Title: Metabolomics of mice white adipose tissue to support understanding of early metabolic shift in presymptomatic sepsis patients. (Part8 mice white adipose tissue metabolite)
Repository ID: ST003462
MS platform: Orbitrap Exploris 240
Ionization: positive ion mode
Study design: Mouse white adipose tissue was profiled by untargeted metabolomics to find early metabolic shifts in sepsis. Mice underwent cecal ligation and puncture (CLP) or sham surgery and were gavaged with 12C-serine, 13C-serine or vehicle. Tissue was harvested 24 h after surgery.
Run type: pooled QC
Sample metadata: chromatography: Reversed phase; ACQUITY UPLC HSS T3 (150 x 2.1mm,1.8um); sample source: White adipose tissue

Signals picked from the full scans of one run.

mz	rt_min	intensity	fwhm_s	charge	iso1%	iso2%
850.969	6.67	7.9e5	3	-	-	-
260.081	6.67	5.4e5	3	-	-	-
479.261	6.67	4.7e5	3	-	-	-
163.031	6.67	4.3e5	3	-	-	-
146.118	6.67	2.1e5	12	-	-	-
829.211	6.68	7.5e5	3	2	50	-
626.353	6.68	6.8e5	3	-	-	-
851.220	6.68	5.3e5	3	-	-	-
534.313	6.68	4.5e5	3	-	-	-
604.983	6.68	3.7e5	3	-	-	-
583.061	6.69	8.8e5	3	-	-	-
776.409	6.69	7.6e5	3	3	118	-
872.448	6.69	7.0e5	2	3	131	-
480.282	6.69	5.2e5	3	-	-	-
777.413	6.69	4.5e5	3	-	-	-
724.967	6.69	3.5e5	5	2	93	-
483.647	6.69	2.9e5	5	-	-	-
239.136	6.69	2.8e5	3	-	-	-
104.963	6.69	2.4e5	155	-	-	-
582.810	6.70	8.7e5	3	-	-	-
412.210	6.71	6.8e5	3	-	-	-
167.107	6.71	3.9e5	9	-	-	-
267.180	6.71	3.5e5	7	-	-	-
185.117	6.71	2.7e5	3	-	-	-
781.416	6.71	1.9e5	3	-	-	-
354.285	6.71	1.4e5	11	-	-	-
275.113	6.72	7.5e5	6	1	15	-
247.165	6.72	3.3e5	3	-	-	-
215.093	6.72	9.9e4	10	-	-	-
304.894	6.72	8.8e4	10	-	-	-
713.423	6.74	6.9e5	3	1	32	-
240.180	6.74	6.8e5	3	-	-	-
186.149	6.74	6.3e5	3	-	-	-
648.861	6.74	4.4e5	3	-	-	-
534.636	6.74	3.8e5	3	-	-	-
578.339	6.74	3.8e5	3	-	-	-
223.154	6.74	3.6e5	3	-	-	-
393.755	6.74	2.8e5	4	2	56	-
407.265	6.74	2.7e5	3	-	-	-
227.022	6.74	1.2e5	7	-	-	-
128.107	6.74	9.4e4	9	-	-	-
144.065	6.74	8.9e4	9	-	-	-
206.154	6.75	4.7e5	3	-	-	-
263.142	6.75	4.4e5	3	-	-	-
130.086	6.75	1.1e5	10	-	-	-
271.115	6.75	9.1e4	3	-	-	-
85.065	6.75	8.9e4	10	-	-	-
251.139	6.76	5.8e5	3	-	-	-
340.260	6.76	5.8e5	3	-	-	-
123.117	6.76	3.6e5	3	-	-	-
310.150	6.76	3.1e5	5	-	-	-
460.276	6.76	2.2e5	3	-	-	-
209.115	6.76	2.1e5	3	-	-	-
685.792	6.76	2.1e5	4	-	-	-
180.102	6.76	1.4e5	3	-	-	-
169.122	6.76	1.3e5	5	-	-	-
117.055	6.76	1.2e5	5	-	-	-
151.112	6.76	1.1e5	5	-	-	-
81.070	6.76	9.5e4	10	-	-	-
130.963	6.76	9.4e4	9	-	-	-
120.102	6.76	7.9e4	10	-	-	-
315.105	6.77	5.9e5	6	-	-	-
708.010	6.77	4.1e5	5	-	-	-
233.102	6.77	3.8e5	5	-	-	-
435.273	6.77	3.1e5	3	-	-	-
362.208	6.77	2.3e5	3	-	-	-
143.107	6.77	2.3e5	14	-	-	-
301.152	6.77	2.2e5	2	-	-	-
225.131	6.77	2.0e5	11	-	-	-
293.123	6.77	1.9e5	4	-	-	-
187.096	6.77	1.6e5	5	-	-	-
84.044	6.77	1.4e5	11	-	-	-
133.086	6.77	9.4e4	10	-	-	-
685.883	6.77	8.9e4	5	-	-	-
756.700	6.77	8.7e4	5	-	-	-
782.955	6.78	5.8e5	3	-	-	-
783.099	6.78	4.5e5	3	-	-	-
606.315	6.78	4.2e5	3	2	79	-
782.812	6.78	4.1e5	3	-	-	-
913.279	6.78	3.4e5	3	-	-	-
215.125	6.78	3.1e5	5	-	-	-
913.112	6.78	2.6e5	3	-	-	-
707.882	6.78	2.4e5	6	-	-	-
913.445	6.78	2.0e5	3	-	-	-
738.879	6.78	1.5e5	3	-	-	-
783.384	6.78	1.4e5	3	-	-	-
402.269	6.78	1.2e5	5	-	-	-
798.670	6.78	9.6e4	3	-	-	-
193.143	6.79	5.6e5	5	-	-	-
530.330	6.79	4.8e5	3	-	-	-
572.814	6.79	3.5e5	3	-	-	-
346.324	6.79	2.8e5	3	3	94	-
117.091	6.79	2.4e5	7	-	-	-
665.100	6.79	1.9e5	5	-	-	-
764.408	6.79	1.9e5	3	-	-	-
819.413	6.79	1.7e5	3	3	115	-
731.507	6.79	1.7e5	4	-	-	-
506.784	6.79	1.5e5	3	-	-	-
685.979	6.79	1.3e5	6	-	-	-
181.122	6.79	8.0e4	5	-	-	-
146.081	6.79	7.6e4	10	-	-	-
489.766	6.80	8.4e5	3	2	50	-
401.276	6.80	8.0e5	3	-	-	-
698.864	6.80	6.4e5	3	2	47	-
698.613	6.80	4.1e5	3	2	125	-
931.146	6.80	2.8e5	3	3	158	-
271.108	6.80	2.8e5	3	-	-	-
423.258	6.80	2.8e5	3	-	-	-
88.022	6.80	1.8e5	3	-	-	-
328.233	6.80	1.8e5	4	-	-	-
311.207	6.80	1.6e5	4	-	-	-
116.071	6.80	1.2e5	11	-	-	-
97.065	6.80	1.0e5	10	-	-	-
86.060	6.80	7.2e4	4	-	-	-
277.158	6.81	3.7e5	3	-	-	-
318.181	6.81	3.5e5	3	-	-	-
352.221	6.81	3.2e5	3	-	-	-
188.093	6.81	1.8e5	3	-	-	-
101.060	6.81	1.6e5	15	-	-	-
720.177	6.81	1.5e5	3	-	-	-
127.075	6.81	1.4e5	10	-	-	-
199.097	6.81	1.4e5	5	-	-	-
213.160	6.81	1.2e5	4	-	-	-
263.889	6.81	7.6e4	5	-	-	-
114.066	6.81	7.1e4	9	-	-	-
792.291	6.83	5.3e5	3	-	-	-
792.191	6.83	4.8e5	3	-	-	-
879.990	6.83	3.8e5	3	-	-	-
792.391	6.83	3.5e5	3	-	-	-
792.092	6.83	3.4e5	3	-	-	-
791.991	6.83	3.1e5	3	2	104	-
880.100	6.83	3.1e5	3	-	-	-
143.070	6.83	3.0e5	3	-	-	-
880.324	6.83	2.9e5	3	-	-	-
879.878	6.83	2.5e5	3	3	111	-
296.183	6.83	2.2e5	3	-	-	-
504.302	6.83	2.0e5	3	-	-	-
720.446	6.83	1.5e5	5	-	-	-
115.075	6.83	1.2e5	10	-	-	-
96.044	6.83	8.1e4	9	-	-	-
188.128	6.84	8.0e5	3	-	-	-
316.223	6.84	5.0e5	3	-	-	-
152.107	6.84	3.2e5	3	-	-	-
153.091	6.84	3.0e5	5	-	-	-
696.797	6.84	2.7e5	3	-	-	-
202.144	6.84	2.4e5	3	-	-	-
107.085	6.84	2.3e5	5	-	-	-
142.123	6.84	2.1e5	3	-	-	-
304.696	6.84	2.0e5	3	-	-	-
135.080	6.84	1.9e5	3	-	-	-
696.395	6.84	1.6e5	3	-	-	-
185.128	6.84	1.3e5	3	-	-	-
100.112	6.84	8.4e4	9	-	-	-
99.044	6.84	7.6e4	9	-	-	-
714.903	6.85	6.0e5	5	2	84	-
301.152	6.85	3.7e5	3	-	-	-
696.595	6.85	3.1e5	3	-	-	-
604.009	6.85	2.9e5	3	3	107	-
125.096	6.85	2.7e5	6	-	-	-
214.144	6.85	1.9e5	3	-	-	-
758.919	6.85	1.9e5	4	-	-	-
123.080	6.85	1.8e5	14	-	-	-
572.340	6.85	1.7e5	3	-	-	-
803.590	6.85	1.5e5	3	-	-	-
284.207	6.85	1.5e5	4	-	-	-
154.123	6.85	1.3e5	3	-	-	-
803.876	6.85	1.3e5	3	-	-	-
97.101	6.85	9.6e4	3	-	-	-
83.085	6.85	7.5e4	5	-	-	-
387.260	6.86	3.2e5	3	-	-	-
232.154	6.86	3.2e5	3	-	-	-
137.096	6.86	1.2e5	4	-	-	-
136.022	6.86	1.0e5	10	-	-	-
194.115	6.87	8.6e5	4	-	-	-
734.073	6.87	7.8e5	3	3	130	-
173.117	6.87	6.0e5	4	-	-	-
683.378	6.87	4.5e5	3	-	-	-
109.101	6.87	4.4e5	8	-	-	-
139.075	6.87	1.1e5	5	-	-	-
304.176	6.87	9.9e4	11	-	-	-
652.413	6.88	7.6e5	3	-	-	-
773.739	6.88	3.6e5	6	-	-	-
774.075	6.88	2.1e5	4	-	-	-
755.287	6.88	1.6e5	3	-	-	-
187.133	6.88	1.5e5	3	-	-	-
287.148	6.88	1.2e5	9	-	-	-
582.994	6.89	4.5e5	3	-	-	-
571.319	6.89	4.5e5	3	-	-	-
364.224	6.89	4.4e5	3	-	-	-
729.935	6.89	2.5e5	3	-	-	-
373.245	6.89	2.4e5	6	-	-	-
245.150	6.90	5.3e5	3	-	-	-
680.821	6.90	4.9e5	3	-	-	-
140.107	6.90	4.4e5	3	-	-	-
95.085	6.90	4.3e5	8	-	-	-
719.390	6.90	3.1e5	4	-	-	-
786.006	6.90	3.1e5	3	-	-	-
309.181	6.91	7.2e5	3	-	-	-
726.171	6.91	5.4e5	4	-	-	-
702.716	6.91	4.8e5	4	-	-	-
696.441	6.91	4.6e5	4	-	-	-
713.097	6.91	4.5e5	3	-	-	-
660.309	6.91	4.4e5	3	-	-	-
703.391	6.91	2.8e5	4	-	-	-
130.159	6.91	1.8e5	38	-	-	-
173.081	6.92	8.5e5	3	-	-	-
313.155	6.92	7.8e5	3	-	-	-
267.168	6.92	7.3e5	3	-	-	-
702.748	6.92	5.8e5	3	-	-	-
690.059	6.92	4.1e5	5	-	-	-
737.583	6.92	3.1e5	6	-	-	-
680.788	6.92	2.3e5	6	-	-	-
72.081	6.92	1.6e5	35	-	-	-
342.239	6.94	4.4e5	7	-	-	-
668.500	6.94	3.7e5	6	-	-	-
777.937	6.94	3.6e5	3	-	-	-
726.105	6.94	2.5e5	4	-	-	-
738.480	6.94	2.5e5	7	-	-	-
688.252	6.94	2.3e5	7	-	-	-
669.372	6.94	2.1e5	5	-	-	-
169.086	6.94	1.8e5	36	-	-	-
111.092	6.94	1.8e5	35	-	-	-
733.086	6.95	6.7e5	3	-	-	-
379.249	6.95	6.6e5	3	-	-	-
719.427	6.95	2.5e5	3	-	-	-
726.207	6.95	1.9e5	5	-	-	-
498.804	6.96	6.0e5	4	2	59	-
662.857	6.96	5.7e5	3	2	104	-
294.179	6.96	5.0e5	3	-	-	-
227.175	6.96	4.7e5	3	-	-	-
115.075	6.96	3.5e5	3	-	-	-
199.180	6.96	2.7e5	29	-	-	-
626.345	6.97	6.9e5	3	-	-	-
279.170	6.97	5.5e5	3	-	-	-
834.791	6.97	4.7e5	3	3	151	-
231.135	6.98	3.6e5	3	-	-	-
933.464	6.98	3.3e5	3	-	-	-
74.060	6.98	1.6e5	21	-	-	-
401.262	6.99	7.7e5	3	-	-	-
831.261	6.99	6.2e5	3	-	-	-
767.396	6.99	5.7e5	3	-	-	-
708.660	6.99	5.1e5	3	-	-	-
763.018	6.99	4.9e5	3	-	-	-
661.681	6.99	3.6e5	5	-	-	-
765.405	6.99	1.7e5	6	-	-	-
167.091	6.99	1.6e5	20	-	-	-
830.432	6.99	1.6e5	5	-	-	-
661.613	6.99	1.6e5	5	-	-	-
304.175	6.99	1.4e5	21	-	-	-
84.044	6.99	1.2e5	18	-	-	-
765.017	7.00	7.6e5	3	-	-	-
901.655	7.00	7.6e5	3	-	-	-
709.160	7.00	7.3e5	3	-	-	-
826.519	7.00	6.3e5	3	-	-	-
828.766	7.00	6.2e5	3	-	-	-
902.383	7.00	6.2e5	3	-	-	-
767.473	7.00	6.2e5	3	-	-	-
831.344	7.00	6.0e5	3	-	-	-
831.428	7.00	6.0e5	3	-	-	-
828.600	7.00	5.9e5	3	3	77	-
767.551	7.00	5.7e5	3	-	-	-
765.093	7.00	5.6e5	3	-	-	-
767.704	7.00	5.6e5	3	-	-	-
763.863	7.00	5.1e5	3	1	60	-
903.927	7.00	4.7e5	2	-	-	-
366.237	7.00	4.7e5	3	-	-	-
767.319	7.00	4.6e5	3	-	-	-
831.178	7.00	4.3e5	3	3	93	-
828.517	7.00	4.2e5	3	3	121	-
764.942	7.00	4.2e5	3	-	-	-
765.171	7.00	3.8e5	3	-	-	-
709.303	7.00	3.4e5	3	-	-	-
907.013	7.00	3.1e5	3	-	-	-
829.017	7.00	3.0e5	3	-	-	-
763.940	7.00	2.7e5	4	-	-	-
904.107	7.00	2.6e5	3	-	-	-
769.318	7.00	2.2e5	3	-	-	-
903.743	7.00	2.1e5	3	-	-	-
712.579	7.00	2.0e5	4	-	-	-
213.160	7.00	1.8e5	3	-	-	-
830.349	7.00	1.7e5	3	-	-	-
281.196	7.00	1.7e5	5	-	-	-
907.100	7.00	1.4e5	3	-	-	-
828.684	7.01	7.7e5	3	-	-	-
299.110	7.01	6.9e5	3	-	-	-
219.123	7.01	5.1e5	2	-	-	-
277.128	7.01	4.8e5	3	-	-	-
769.165	7.01	2.6e5	4	-	-	-
765.324	7.01	2.3e5	3	-	-	-
153.091	7.01	1.8e5	19	-	-	-
354.285	7.01	1.6e5	21	-	-	-
710.518	7.01	1.5e5	4	-	-	-
227.212	7.02	6.5e5	3	-	-	-
390.740	7.02	4.9e5	3	-	-	-
474.291	7.02	3.2e5	3	-	-	-
116.107	7.02	2.2e5	4	-	-	-
736.866	7.02	2.1e5	3	2	109	-
196.170	7.02	1.3e5	18	-	-	-
778.766	7.04	4.3e5	3	3	81	-
376.225	7.04	4.3e5	5	-	-	-
212.176	7.04	3.1e5	3	-	-	-
130.086	7.04	1.0e5	15	-	-	-
102.128	7.04	9.6e4	14	-	-	-
445.288	7.05	8.7e5	3	2	47	-
277.158	7.05	7.8e5	3	-	-	-
111.117	7.05	2.8e5	3	-	-	-
276.126	7.05	2.5e5	3	-	-	-
69.070	7.05	2.2e5	3	-	-	-
87.044	7.05	1.4e5	7	-	-	-
99.044	7.05	1.3e5	16	-	-	-
271.115	7.05	9.1e4	3	-	-	-
133.086	7.05	8.7e4	6	-	-	-
203.121	7.06	6.4e5	3	-	-	-
364.234	7.06	4.7e5	3	-	-	-
480.251	7.06	3.7e5	3	-	-	-
617.328	7.06	3.5e5	3	-	-	-
213.110	7.06	2.9e5	3	-	-	-
725.411	7.06	2.7e5	3	-	-	-
141.091	7.06	2.6e5	6	-	-	-
158.118	7.06	2.4e5	4	-	-	-
709.374	7.06	2.3e5	5	-	-	-
944.826	7.06	1.8e5	3	-	-	-
225.110	7.06	1.7e5	4	-	-	-
342.250	7.06	9.6e4	3	-	-	-
467.302	7.07	8.4e5	3	2	45	-
325.222	7.07	5.5e5	5	-	-	-
378.239	7.07	4.5e5	3	-	-	-
453.344	7.07	4.0e5	3	-	-	-
387.261	7.07	2.9e5	3	-	-	-
347.204	7.07	1.2e5	3	-	-	-
201.112	7.07	1.1e5	6	-	-	-
165.091	7.08	2.0e5	9	-	-	-
489.315	7.09	7.6e5	3	2	52	-
827.434	7.09	4.5e5	3	2	77	-
540.304	7.09	4.2e5	3	-	-	-
846.066	7.09	3.8e5	5	-	-	-
769.153	7.09	3.7e5	3	-	-	-
605.363	7.09	3.4e5	3	-	-	-
769.243	7.09	3.3e5	4	-	-	-
845.966	7.09	3.0e5	5	2	51	-
769.335	7.09	2.9e5	3	-	-	-
770.517	7.09	2.8e5	3	-	-	-
605.112	7.09	2.7e5	3	2	90	-
846.166	7.09	2.7e5	5	-	-	-
756.421	7.09	2.6e5	3	-	-	-
769.423	7.09	2.2e5	5	-	-	-
504.616	7.09	2.1e5	3	-	-	-
819.149	7.09	1.9e5	3	-	-	-
143.107	7.09	1.7e5	7	-	-	-
847.467	7.09	1.7e5	3	-	-	-
705.223	7.09	1.7e5	4	-	-	-
706.475	7.09	1.4e5	5	-	-	-
939.847	7.09	1.3e5	5	-	-	-
88.022	7.10	6.2e5	3	-	-	-
263.149	7.10	3.1e5	3	-	-	-
769.062	7.10	2.8e5	3	-	-	-
846.265	7.10	2.8e5	3	-	-	-
281.184	7.10	2.6e5	3	-	-	-
770.426	7.10	2.6e5	3	-	-	-
845.868	7.10	2.5e5	4	2	78	-
449.276	7.10	2.3e5	4	-	-	-
770.699	7.10	2.2e5	5	-	-	-
769.608	7.10	2.0e5	3	-	-	-
818.949	7.10	1.5e5	5	-	-	-
819.050	7.10	1.5e5	4	-	-	-
768.970	7.10	1.5e5	5	-	-	-
771.945	7.10	1.5e5	3	-	-	-
86.096	7.10	1.4e5	17	-	-	-
845.764	7.10	1.1e5	3	-	-	-
146.118	7.10	1.1e5	13	-	-	-
511.328	7.11	6.8e5	3	2	57	-
481.400	7.11	5.3e5	3	-	-	-
285.131	7.11	5.0e5	3	-	-	-
245.138	7.11	4.5e5	3	-	-	-
819.965	7.11	2.8e5	4	-	-	-
670.580	7.11	2.7e5	3	-	-	-
670.380	7.11	2.5e5	3	-	-	-
656.373	7.11	2.3e5	3	-	-	-
706.393	7.11	2.0e5	4	-	-	-
748.384	7.11	1.9e5	5	-	-	-
207.099	7.11	1.9e5	3	-	-	-
544.317	7.11	1.7e5	3	-	-	-
386.275	7.11	1.3e5	5	-	-	-
670.179	7.11	1.3e5	3	-	-	-
776.817	7.11	1.2e5	3	-	-	-
837.472	7.11	1.2e5	5	-	-	-
533.341	7.13	7.1e5	3	2	51	-
184.133	7.13	2.9e5	3	-	-	-
698.909	7.13	2.9e5	3	-	-	-
306.155	7.13	2.5e5	3	-	-	-
777.019	7.13	1.7e5	3	-	-	-
146.081	7.13	7.7e4	6	-	-	-
219.138	7.14	8.2e5	3	-	-	-
280.238	7.14	4.8e5	3	-	-	-
845.918	7.14	3.8e5	3	2	87	-
564.280	7.14	3.4e5	3	3	98	-
277.141	7.14	2.7e5	3	-	-	-
821.206	7.14	1.6e5	3	-	-	-
149.096	7.14	1.3e5	12	-	-	-
205.988	7.14	9.0e4	13	-	-	-
